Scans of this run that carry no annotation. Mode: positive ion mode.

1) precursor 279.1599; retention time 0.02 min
# Ion m/z | relative abundance
149.023 | 999
220.887 | 42
220.971 | 44
229.924 | 117
239.920 | 77

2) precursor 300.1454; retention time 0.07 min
# Ion m/z | relative abundance
156.946 | 90
168.023 | 68
177.922 | 57
199.034 | 119
200.117 | 109
204.047 | 77
240.151 | 152
241.003 | 182
241.985 | 85
253.170 | 258
272.255 | 57
281.160 | 102
282.084 | 509
283.299 | 999

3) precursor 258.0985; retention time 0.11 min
# Ion m/z | relative abundance
101.110 | 139
137.111 | 182
166.104 | 111
198.072 | 174
198.937 | 216
200.135 | 554
215.097 | 147
216.922 | 213
225.108 | 202
229.219 | 144
235.925 | 126
239.195 | 351
239.969 | 325
240.983 | 999

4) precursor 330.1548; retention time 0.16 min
# Ion m/z | relative abundance
145.166 | 544
186.058 | 999
207.203 | 200
210.982 | 472
238.125 | 227
244.977 | 880
254.075 | 252
267.029 | 201
272.225 | 241
287.170 | 204
288.978 | 240
311.247 | 347
312.229 | 947
313.035 | 514

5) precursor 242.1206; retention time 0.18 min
# Ion m/z | relative abundance
130.003 | 120
142.100 | 145
156.912 | 468
172.157 | 80
182.183 | 622
182.948 | 139
184.125 | 54
186.192 | 143
198.169 | 97
199.789 | 171
200.985 | 480
206.234 | 999
207.249 | 357
225.242 | 761

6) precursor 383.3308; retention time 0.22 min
# Ion m/z | relative abundance
123.160 | 176
157.162 | 302
197.128 | 237
203.194 | 153
239.130 | 161
284.979 | 412
297.964 | 193
299.020 | 307
322.979 | 226
325.058 | 193
327.203 | 348
355.402 | 226
365.226 | 999
366.286 | 459

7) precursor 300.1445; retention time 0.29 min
# Ion m/z | relative abundance
164.917 | 66
168.189 | 289
189.004 | 93
192.074 | 157
209.166 | 73
216.101 | 65
228.123 | 78
239.274 | 69
240.254 | 169
254.199 | 78
264.116 | 112
265.247 | 110
282.181 | 999
283.183 | 537

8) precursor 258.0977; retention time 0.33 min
# Ion m/z | relative abundance
58.998 | 146
109.093 | 195
173.182 | 183
179.060 | 275
186.132 | 209
198.147 | 361
199.168 | 232
199.977 | 715
201.258 | 346
213.140 | 249
223.215 | 210
231.154 | 167
240.107 | 418
241.190 | 999

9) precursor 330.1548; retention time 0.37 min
# Ion m/z | relative abundance
129.035 | 295
136.994 | 103
164.810 | 103
186.027 | 999
207.211 | 306
211.019 | 673
245.025 | 384
254.151 | 110
269.918 | 445
272.217 | 218
284.201 | 167
288.088 | 127
312.143 | 533
313.181 | 593

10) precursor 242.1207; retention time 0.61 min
# Ion m/z | relative abundance
81.095 | 138
157.058 | 204
169.127 | 72
169.949 | 196
182.183 | 592
185.136 | 122
196.216 | 999
199.116 | 97
201.165 | 68
206.124 | 293
214.016 | 100
220.239 | 216
224.112 | 424
225.166 | 825

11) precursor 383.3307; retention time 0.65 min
# Ion m/z | relative abundance
157.184 | 171
175.105 | 126
211.251 | 85
247.312 | 175
253.257 | 82
284.964 | 225
298.295 | 164
301.040 | 117
322.933 | 269
324.895 | 88
327.184 | 112
347.053 | 115
365.223 | 999
366.212 | 153

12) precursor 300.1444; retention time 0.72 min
# Ion m/z | relative abundance
109.026 | 118
183.232 | 73
214.973 | 178
241.167 | 122
242.010 | 499
244.134 | 167
255.049 | 232
256.253 | 103
257.954 | 83
262.180 | 146
265.157 | 69
282.141 | 999
283.121 | 816
296.983 | 113

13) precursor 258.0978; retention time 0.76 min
# Ion m/z | relative abundance
152.189 | 245
154.081 | 124
164.214 | 174
170.198 | 270
183.187 | 196
196.979 | 380
199.104 | 223
200.184 | 429
212.208 | 376
216.884 | 219
229.184 | 239
239.058 | 490
240.199 | 694
241.243 | 999

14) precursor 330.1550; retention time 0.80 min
# Ion m/z | relative abundance
144.181 | 172
186.211 | 999
207.153 | 325
211.128 | 720
244.925 | 483
247.084 | 191
248.042 | 187
251.991 | 172
252.978 | 509
270.122 | 178
273.101 | 400
287.246 | 313
312.174 | 875
313.007 | 720

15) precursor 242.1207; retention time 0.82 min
# Ion m/z | relative abundance
80.965 | 38
88.038 | 59
97.072 | 133
109.031 | 184
156.106 | 237
156.908 | 392
170.016 | 95
182.102 | 999
182.961 | 322
186.097 | 91
196.239 | 414
200.124 | 624
224.082 | 442
225.238 | 523

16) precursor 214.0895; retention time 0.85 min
# Ion m/z | relative abundance
95.112 | 369
108.130 | 385
128.968 | 473
131.035 | 481
153.138 | 350
155.202 | 612
157.115 | 201
158.124 | 999
171.952 | 183
178.169 | 554
186.079 | 489
195.225 | 861
197.034 | 406

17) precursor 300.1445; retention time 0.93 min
# Ion m/z | relative abundance
154.933 | 82
173.192 | 69
194.168 | 106
240.005 | 112
240.945 | 139
241.793 | 83
255.228 | 159
257.275 | 64
259.209 | 84
264.047 | 81
265.125 | 109
273.091 | 105
282.102 | 999
283.140 | 653

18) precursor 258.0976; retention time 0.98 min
# Ion m/z | relative abundance
106.008 | 88
121.059 | 104
126.147 | 98
173.002 | 120
184.105 | 84
187.163 | 156
200.162 | 574
212.179 | 207
216.997 | 211
223.180 | 133
226.173 | 260
230.163 | 102
240.083 | 999
241.190 | 506

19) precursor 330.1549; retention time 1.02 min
# Ion m/z | relative abundance
128.954 | 355
144.981 | 229
186.062 | 967
207.223 | 590
210.951 | 971
238.277 | 184
244.911 | 418
248.113 | 239
258.062 | 339
269.843 | 270
271.024 | 330
271.884 | 513
287.776 | 424
313.190 | 999

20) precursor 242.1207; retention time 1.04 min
# Ion m/z | relative abundance
142.145 | 107
149.181 | 115
156.138 | 163
157.030 | 378
170.105 | 141
179.149 | 138
181.014 | 170
182.197 | 513
196.137 | 999
200.861 | 335
204.140 | 132
205.238 | 283
207.165 | 115
208.178 | 117

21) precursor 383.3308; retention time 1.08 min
# Ion m/z | relative abundance
81.060 | 78
107.114 | 60
157.179 | 70
163.161 | 58
175.191 | 80
247.292 | 87
285.060 | 105
298.007 | 58
299.072 | 78
322.929 | 151
327.096 | 81
339.107 | 99
365.236 | 709
383.333 | 999

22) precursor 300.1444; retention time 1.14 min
# Ion m/z | relative abundance
142.140 | 212
178.000 | 151
179.191 | 161
200.039 | 294
215.001 | 402
240.059 | 635
241.097 | 131
242.070 | 537
242.937 | 362
254.218 | 260
256.075 | 330
272.263 | 142
282.212 | 999
283.199 | 750

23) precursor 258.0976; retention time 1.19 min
# Ion m/z | relative abundance
113.114 | 215
129.154 | 224
141.152 | 423
170.178 | 275
172.948 | 145
173.969 | 175
187.221 | 248
198.835 | 163
199.949 | 139
203.178 | 195
204.049 | 197
227.226 | 136
239.020 | 183
241.195 | 999

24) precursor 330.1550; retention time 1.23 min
# Ion m/z | relative abundance
145.046 | 356
186.039 | 605
187.115 | 296
205.167 | 211
207.225 | 229
210.980 | 999
244.892 | 696
270.082 | 471
271.079 | 340
272.953 | 208
287.943 | 196
288.852 | 218
312.224 | 385
313.147 | 503

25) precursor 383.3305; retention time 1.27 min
# Ion m/z | relative abundance
157.140 | 88
163.104 | 84
175.140 | 90
265.103 | 81
285.016 | 153
295.127 | 78
299.049 | 89
301.132 | 78
322.976 | 185
324.905 | 110
327.140 | 150
336.998 | 89
365.264 | 999
366.356 | 163

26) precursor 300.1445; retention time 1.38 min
# Ion m/z | relative abundance
114.085 | 116
193.187 | 147
240.203 | 195
241.028 | 207
242.166 | 403
242.878 | 288
254.170 | 204
255.998 | 264
258.810 | 284
265.028 | 176
271.222 | 210
272.318 | 489
282.336 | 712
283.208 | 999

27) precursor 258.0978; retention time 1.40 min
# Ion m/z | relative abundance
93.122 | 208
95.046 | 230
171.932 | 118
175.160 | 235
183.950 | 160
193.114 | 109
200.052 | 160
213.168 | 126
214.087 | 193
215.931 | 236
216.929 | 112
222.134 | 449
240.186 | 358
241.046 | 999

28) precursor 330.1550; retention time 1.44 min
# Ion m/z | relative abundance
186.144 | 999
207.087 | 289
211.134 | 461
245.003 | 755
248.120 | 233
249.098 | 223
254.115 | 530
269.892 | 319
270.996 | 222
272.186 | 276
289.013 | 267
295.165 | 203
312.244 | 727
312.986 | 379

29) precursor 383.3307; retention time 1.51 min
# Ion m/z | relative abundance
163.212 | 116
175.227 | 94
185.220 | 82
225.187 | 86
253.270 | 111
284.938 | 230
298.907 | 186
303.019 | 107
322.949 | 386
324.987 | 191
327.039 | 175
339.049 | 121
347.049 | 100
365.196 | 999

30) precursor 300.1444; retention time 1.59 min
# Ion m/z | relative abundance
168.048 | 221
177.169 | 70
188.037 | 72
198.000 | 137
226.176 | 79
229.098 | 86
240.752 | 238
242.054 | 113
254.153 | 293
255.292 | 208
264.286 | 98
272.250 | 213
282.245 | 708
283.205 | 999

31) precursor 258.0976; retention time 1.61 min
# Ion m/z | relative abundance
117.090 | 124
168.155 | 129
184.120 | 116
196.239 | 99
198.123 | 192
214.105 | 185
215.154 | 345
216.041 | 184
216.871 | 279
223.178 | 138
229.152 | 103
239.267 | 170
240.172 | 428
241.082 | 999

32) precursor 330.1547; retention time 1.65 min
# Ion m/z | relative abundance
145.172 | 244
186.065 | 745
201.109 | 159
207.139 | 199
211.096 | 999
244.966 | 885
254.010 | 205
255.279 | 180
270.152 | 495
271.045 | 197
273.161 | 172
288.931 | 298
312.175 | 677
313.167 | 680

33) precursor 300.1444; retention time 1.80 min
# Ion m/z | relative abundance
124.039 | 83
167.057 | 61
199.046 | 81
204.201 | 59
208.248 | 71
214.866 | 160
240.099 | 181
240.966 | 206
256.068 | 115
258.008 | 81
259.095 | 257
272.115 | 233
282.261 | 585
283.174 | 999

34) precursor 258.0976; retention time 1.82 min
# Ion m/z | relative abundance
107.125 | 110
122.112 | 155
160.048 | 94
171.137 | 161
199.114 | 97
199.888 | 247
204.799 | 171
213.034 | 127
214.205 | 106
214.929 | 160
223.144 | 100
239.214 | 153
240.172 | 999
241.143 | 250

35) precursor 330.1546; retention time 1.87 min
# Ion m/z | relative abundance
185.989 | 999
207.123 | 329
211.064 | 786
211.883 | 196
244.782 | 684
248.849 | 273
258.241 | 242
268.272 | 373
270.719 | 295
271.930 | 367
286.715 | 203
288.836 | 296
312.205 | 284
313.003 | 319

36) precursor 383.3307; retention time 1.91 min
# Ion m/z | relative abundance
149.174 | 75
157.122 | 130
284.918 | 167
298.941 | 118
309.239 | 166
323.006 | 337
323.879 | 131
324.917 | 218
339.065 | 84
342.061 | 87
346.973 | 89
355.366 | 140
365.266 | 999
366.388 | 124

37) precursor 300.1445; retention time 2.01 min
# Ion m/z | relative abundance
161.098 | 225
176.154 | 179
183.088 | 121
214.772 | 185
237.032 | 399
241.036 | 999
241.914 | 336
253.041 | 199
254.965 | 127
259.065 | 175
268.179 | 100
274.860 | 117
276.967 | 248
283.135 | 443

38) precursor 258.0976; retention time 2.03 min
# Ion m/z | relative abundance
129.158 | 169
145.069 | 73
167.926 | 134
173.060 | 82
186.001 | 77
197.992 | 135
200.068 | 145
201.131 | 205
210.001 | 108
214.764 | 129
229.846 | 63
239.156 | 209
240.125 | 853
241.072 | 999

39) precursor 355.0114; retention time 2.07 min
# Ion m/z | relative abundance
238.933 | 43
247.131 | 134
251.056 | 30
292.962 | 391
294.951 | 519
308.937 | 999
310.019 | 181
311.071 | 270
336.262 | 39
337.016 | 559

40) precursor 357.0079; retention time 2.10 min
# Ion m/z | relative abundance
240.983 | 53
247.078 | 158
293.961 | 76
294.951 | 489
296.025 | 81
296.918 | 640
298.176 | 70
299.143 | 45
310.046 | 185
310.970 | 999
312.058 | 123
313.008 | 157
337.992 | 130
338.981 | 667

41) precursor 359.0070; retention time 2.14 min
# Ion m/z | relative abundance
247.079 | 198
268.969 | 56
296.061 | 138
297.005 | 400
298.009 | 135
298.994 | 532
311.936 | 289
312.987 | 848
314.812 | 248
316.000 | 55
339.014 | 249
340.043 | 286
341.048 | 999
342.122 | 143

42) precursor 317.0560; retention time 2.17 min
# Ion m/z | relative abundance
271.020 | 999
288.308 | 42
289.027 | 315
298.020 | 43
299.030 | 659
317.057 | 362

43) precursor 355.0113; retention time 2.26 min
# Ion m/z | relative abundance
103.117 | 78
239.071 | 97
267.146 | 150
281.292 | 107
292.988 | 239
294.875 | 475
297.271 | 97
308.966 | 895
310.005 | 189
310.995 | 293
323.081 | 481
336.189 | 234
337.092 | 999
338.153 | 153

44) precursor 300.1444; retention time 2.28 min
# Ion m/z | relative abundance
227.120 | 40
254.209 | 78
255.029 | 48
256.076 | 182
271.020 | 64
272.174 | 87
281.038 | 79
282.124 | 304
283.141 | 999
285.202 | 41

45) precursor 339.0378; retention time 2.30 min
# Ion m/z | relative abundance
225.134 | 32
265.319 | 39
279.182 | 37
280.982 | 999
292.324 | 41
293.143 | 76
295.164 | 31
303.064 | 64
307.179 | 65
310.102 | 40
311.021 | 510
320.166 | 139
321.154 | 436
322.296 | 92

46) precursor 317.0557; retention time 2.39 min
# Ion m/z | relative abundance
116.039 | 90
130.977 | 170
201.085 | 233
256.097 | 100
257.045 | 140
270.075 | 380
271.045 | 392
285.090 | 114
288.193 | 83
289.141 | 170
298.182 | 297
299.103 | 999
300.126 | 163
301.132 | 64

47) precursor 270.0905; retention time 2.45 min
# Ion m/z | relative abundance
117.039 | 34
136.119 | 51
164.113 | 38
188.026 | 65
193.167 | 38
195.987 | 37
210.060 | 111
224.101 | 999
227.220 | 135
238.183 | 33
252.151 | 60
253.152 | 82

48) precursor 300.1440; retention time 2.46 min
# Ion m/z | relative abundance
106.064 | 5
271.144 | 13
300.144 | 999

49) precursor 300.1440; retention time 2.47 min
# Ion m/z | relative abundance
125.004 | 94
168.128 | 81
169.101 | 101
187.147 | 110
211.104 | 175
212.123 | 86
240.045 | 324
241.160 | 258
242.066 | 186
257.149 | 97
268.138 | 198
269.087 | 132
282.257 | 226
283.178 | 999

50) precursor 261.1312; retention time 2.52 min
# Ion m/z | relative abundance
85.095 | 143
135.122 | 84
137.118 | 133
163.169 | 78
173.111 | 229
175.092 | 109
179.052 | 728
189.120 | 164
197.248 | 125
199.025 | 82
201.133 | 509
203.129 | 115
229.149 | 415
243.140 | 999

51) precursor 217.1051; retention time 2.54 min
# Ion m/z | relative abundance
111.115 | 155
129.069 | 70
143.165 | 31
155.053 | 946
157.118 | 77
173.072 | 907
198.183 | 32
199.087 | 999

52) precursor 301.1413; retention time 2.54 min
# Ion m/z | relative abundance
125.060 | 6
245.078 | 18
301.144 | 999

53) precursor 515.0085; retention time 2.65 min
# Ion m/z | relative abundance
104.992 | 333
186.995 | 999
268.998 | 478

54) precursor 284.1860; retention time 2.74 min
# Ion m/z | relative abundance
116.071 | 948
133.120 | 106
177.115 | 76
207.131 | 127
210.107 | 100
224.161 | 114
242.201 | 146
248.268 | 112
249.170 | 91
251.212 | 223
252.156 | 292
265.161 | 139
266.148 | 999
267.138 | 444

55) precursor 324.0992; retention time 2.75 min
# Ion m/z | relative abundance
224.072 | 416
249.194 | 999
250.051 | 159
324.100 | 250

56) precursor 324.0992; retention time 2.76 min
# Ion m/z | relative abundance
224.033 | 153
249.160 | 999
250.026 | 87
264.157 | 38
279.212 | 38
292.094 | 102
305.094 | 31
306.118 | 55
307.203 | 60

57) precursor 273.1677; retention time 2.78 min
# Ion m/z | relative abundance
125.095 | 70
137.132 | 256
155.099 | 890
173.137 | 227
200.993 | 69
208.991 | 72
213.190 | 106
215.133 | 156
226.130 | 52
227.144 | 136
241.136 | 237
254.213 | 113
255.228 | 999
256.276 | 291

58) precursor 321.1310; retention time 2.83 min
# Ion m/z | relative abundance
122.112 | 96
176.909 | 94
187.128 | 129
195.224 | 137
233.060 | 101
238.958 | 151
263.079 | 140
275.229 | 196
277.184 | 257
285.172 | 145
289.017 | 265
302.147 | 376
303.126 | 999
304.211 | 217

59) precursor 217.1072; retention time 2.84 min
# Ion m/z | relative abundance
111.045 | 99
129.058 | 69
155.051 | 836
173.095 | 929
198.199 | 34
199.095 | 999
200.168 | 45

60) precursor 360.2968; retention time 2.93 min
# Ion m/z | relative abundance
116.070 | 287
125.958 | 130
128.953 | 914
210.185 | 389
227.212 | 999
234.918 | 169
269.966 | 218
274.910 | 234
278.906 | 159
317.775 | 127
320.853 | 363
322.210 | 229
330.848 | 527
343.229 | 256

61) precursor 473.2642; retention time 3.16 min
# Ion m/z | relative abundance
383.320 | 578
413.072 | 441
414.334 | 599
415.246 | 865
429.168 | 256
435.380 | 398
436.288 | 271
437.305 | 742
440.263 | 224
441.319 | 246
454.277 | 551
455.250 | 999
456.267 | 210
473.262 | 485

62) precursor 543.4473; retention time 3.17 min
# Ion m/z | relative abundance
107.933 | 45
128.953 | 195
208.169 | 58
209.201 | 70
210.185 | 999
226.180 | 87
227.212 | 985
417.346 | 150
418.326 | 110
435.358 | 371
436.339 | 164
453.368 | 522
511.307 | 49
511.325 | 49

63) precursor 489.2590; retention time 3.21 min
# Ion m/z | relative abundance
398.247 | 239
399.182 | 188
406.923 | 160
415.263 | 957
416.219 | 394
425.987 | 233
426.977 | 180
429.109 | 667
430.185 | 512
431.284 | 543
453.380 | 336
457.315 | 386
471.175 | 999
472.245 | 455

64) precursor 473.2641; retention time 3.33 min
# Ion m/z | relative abundance
238.117 | 156
327.151 | 196
339.267 | 189
357.180 | 180
361.292 | 256
372.395 | 315
383.318 | 377
386.284 | 146
399.155 | 168
414.106 | 151
415.358 | 999
437.093 | 333
440.921 | 313
455.291 | 336

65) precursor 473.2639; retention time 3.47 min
# Ion m/z | relative abundance
306.110 | 154
382.406 | 565
386.202 | 154
399.237 | 376
411.430 | 374
415.244 | 999
419.454 | 150
426.692 | 149
437.291 | 467
440.397 | 323
454.722 | 245
455.445 | 242
456.360 | 150
465.039 | 190

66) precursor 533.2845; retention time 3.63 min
# Ion m/z | relative abundance
443.155 | 149
469.186 | 733
470.126 | 37
473.081 | 263
475.240 | 63
488.242 | 43
489.084 | 38
497.162 | 34
501.152 | 999
514.693 | 84
515.442 | 157
516.368 | 36
524.543 | 34

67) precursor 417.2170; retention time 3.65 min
# Ion m/z | relative abundance
113.146 | 73
119.085 | 999
120.089 | 673
121.058 | 69
121.092 | 148
122.117 | 82
127.126 | 73
221.103 | 70
252.200 | 71
279.882 | 74
281.316 | 77
322.705 | 86
357.145 | 114
412.861 | 72

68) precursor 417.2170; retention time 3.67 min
# Ion m/z | relative abundance
91.054 | 35
119.050 | 999
120.019 | 642
120.989 | 40
126.993 | 69
133.004 | 48
278.074 | 47
295.119 | 100
296.102 | 165
297.057 | 33

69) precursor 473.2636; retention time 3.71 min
# Ion m/z | relative abundance
143.014 | 113
175.160 | 86
294.977 | 81
375.205 | 93
381.204 | 93
391.219 | 83
411.777 | 101
412.982 | 126
413.865 | 55
415.159 | 999
437.437 | 55
440.472 | 218
455.174 | 436
456.165 | 160

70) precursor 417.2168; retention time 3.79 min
# Ion m/z | relative abundance
91.035 | 44
119.040 | 999
120.029 | 618
126.969 | 89
132.987 | 47
277.056 | 39
278.029 | 60
295.095 | 101
296.053 | 164

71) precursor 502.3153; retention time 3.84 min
# Ion m/z | relative abundance
104.133 | 88
118.922 | 76
119.085 | 999
125.084 | 69
130.989 | 77
131.015 | 76
135.080 | 150
234.133 | 163
249.191 | 80
256.049 | 85
264.269 | 269
342.137 | 71
421.190 | 73
457.743 | 77

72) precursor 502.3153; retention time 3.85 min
# Ion m/z | relative abundance
264.288 | 69
280.315 | 81
295.141 | 49
368.224 | 59
411.442 | 210
412.380 | 388
414.355 | 49
415.228 | 999
442.333 | 85
470.340 | 84
484.462 | 110
485.358 | 328
493.162 | 62
493.852 | 111

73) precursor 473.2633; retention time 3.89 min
# Ion m/z | relative abundance
198.179 | 36
199.077 | 92
231.155 | 72
281.177 | 175
341.073 | 188
397.290 | 167
415.203 | 999
427.258 | 82
431.159 | 105
440.090 | 105
454.489 | 223
455.494 | 88
457.505 | 125

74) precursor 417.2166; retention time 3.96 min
# Ion m/z | relative abundance
91.032 | 37
119.060 | 999
120.041 | 647
126.978 | 85
132.975 | 46
133.982 | 36
248.108 | 30
277.115 | 35
278.062 | 56
295.053 | 105
296.063 | 187

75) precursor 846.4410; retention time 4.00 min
# Ion m/z | relative abundance
437.156 | 637
438.166 | 587
544.053 | 329
711.482 | 321
712.399 | 633
746.068 | 394
764.275 | 293
783.035 | 744
802.490 | 297
810.570 | 802
811.590 | 344
827.486 | 533
828.435 | 790
829.721 | 999

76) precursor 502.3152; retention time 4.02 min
# Ion m/z | relative abundance
119.095 | 32
280.238 | 38
295.107 | 37
397.240 | 30
415.141 | 999
442.196 | 48
444.305 | 32
483.831 | 77
485.238 | 176
493.886 | 31

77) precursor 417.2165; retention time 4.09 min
# Ion m/z | relative abundance
91.035 | 36
119.075 | 999
120.031 | 606
126.999 | 74
133.006 | 54
277.080 | 38
278.044 | 51
295.093 | 113
296.061 | 179

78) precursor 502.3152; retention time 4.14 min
# Ion m/z | relative abundance
264.300 | 43
295.134 | 46
397.399 | 32
415.170 | 999
439.260 | 44
442.353 | 37
444.391 | 54
457.108 | 40
470.424 | 39
483.427 | 35
484.194 | 48
485.289 | 165

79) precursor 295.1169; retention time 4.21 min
# Ion m/z | relative abundance
97.045 | 201
126.993 | 129
133.021 | 946
145.035 | 98
151.010 | 220
228.998 | 52
247.151 | 38
277.103 | 999

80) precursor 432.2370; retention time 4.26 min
# Ion m/z | relative abundance
322.997 | 31
378.357 | 64
396.267 | 999
397.271 | 32
413.415 | 96
414.346 | 774
415.206 | 676

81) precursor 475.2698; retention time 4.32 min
# Ion m/z | relative abundance
119.086 | 220
151.064 | 137
160.201 | 144
195.039 | 999
215.128 | 668
261.722 | 133
277.762 | 168
301.034 | 137
302.041 | 244
303.119 | 352
331.116 | 494
357.095 | 258
357.146 | 196
359.112 | 707

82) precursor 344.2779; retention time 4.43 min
# Ion m/z | relative abundance
85.025 | 239
183.146 | 121
241.189 | 38
285.141 | 999
327.237 | 33

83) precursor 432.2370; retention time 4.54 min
# Ion m/z | relative abundance
98.984 | 783
129.092 | 246
133.086 | 835
145.049 | 226
231.253 | 151
264.243 | 163
265.004 | 152
331.130 | 999
352.127 | 184
387.194 | 345
403.170 | 190
414.334 | 199
420.328 | 173
420.715 | 188

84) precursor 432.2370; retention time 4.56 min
# Ion m/z | relative abundance
320.968 | 148
323.003 | 60
346.983 | 50
350.197 | 40
371.968 | 36
374.016 | 38
387.128 | 301
388.212 | 69
396.310 | 146
397.213 | 34
413.468 | 86
414.344 | 447
415.259 | 999

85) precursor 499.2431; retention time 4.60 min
# Ion m/z | relative abundance
119.084 | 66
132.101 | 113
164.921 | 999
194.870 | 54
221.227 | 56
226.181 | 80
239.903 | 69
242.235 | 55
278.907 | 58
294.353 | 61
357.147 | 176
377.321 | 75
402.281 | 52
414.297 | 95

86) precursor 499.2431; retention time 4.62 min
# Ion m/z | relative abundance
357.166 | 71
365.061 | 107
377.287 | 908
409.273 | 500
423.447 | 52
435.322 | 109
439.095 | 185
440.431 | 102
441.394 | 222
463.301 | 76
467.381 | 999
481.226 | 384
482.370 | 53
499.237 | 236

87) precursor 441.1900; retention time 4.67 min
# Ion m/z | relative abundance
104.126 | 48
118.991 | 999
250.178 | 76
251.112 | 70
321.228 | 66
365.202 | 59
380.020 | 47
381.022 | 71
383.245 | 364
397.017 | 49
405.120 | 59
422.296 | 146
423.235 | 610
424.169 | 182

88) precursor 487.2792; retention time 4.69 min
# Ion m/z | relative abundance
315.247 | 216
426.255 | 239
427.193 | 370
428.292 | 999
429.229 | 574
440.274 | 123
441.301 | 194
442.522 | 180
451.350 | 171
454.277 | 227
455.217 | 268
468.570 | 203
469.359 | 507
470.355 | 218

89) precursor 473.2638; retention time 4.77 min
# Ion m/z | relative abundance
329.125 | 198
330.129 | 65
352.280 | 191
357.192 | 80
382.251 | 65
413.247 | 98
414.260 | 92
415.131 | 128
437.284 | 222
440.392 | 111
441.326 | 197
454.134 | 102
455.298 | 999
456.293 | 121

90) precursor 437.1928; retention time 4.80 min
# Ion m/z | relative abundance
210.164 | 999
227.149 | 234
228.160 | 471
303.169 | 304
376.462 | 35
395.236 | 87
401.303 | 32
402.374 | 63
404.362 | 70
405.371 | 37
418.394 | 57
419.340 | 741
420.349 | 379
428.300 | 32

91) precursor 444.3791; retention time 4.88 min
# Ion m/z | relative abundance
119.085 | 999
120.089 | 496
147.117 | 416
148.120 | 358
164.873 | 124
185.183 | 116
187.823 | 126
238.954 | 105
300.144 | 393
346.035 | 117
390.267 | 440
406.397 | 117
408.307 | 313
427.480 | 116

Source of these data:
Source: Homo sapiens
Extract: modified Folch chloroform/methanol
Material: plasma
Method: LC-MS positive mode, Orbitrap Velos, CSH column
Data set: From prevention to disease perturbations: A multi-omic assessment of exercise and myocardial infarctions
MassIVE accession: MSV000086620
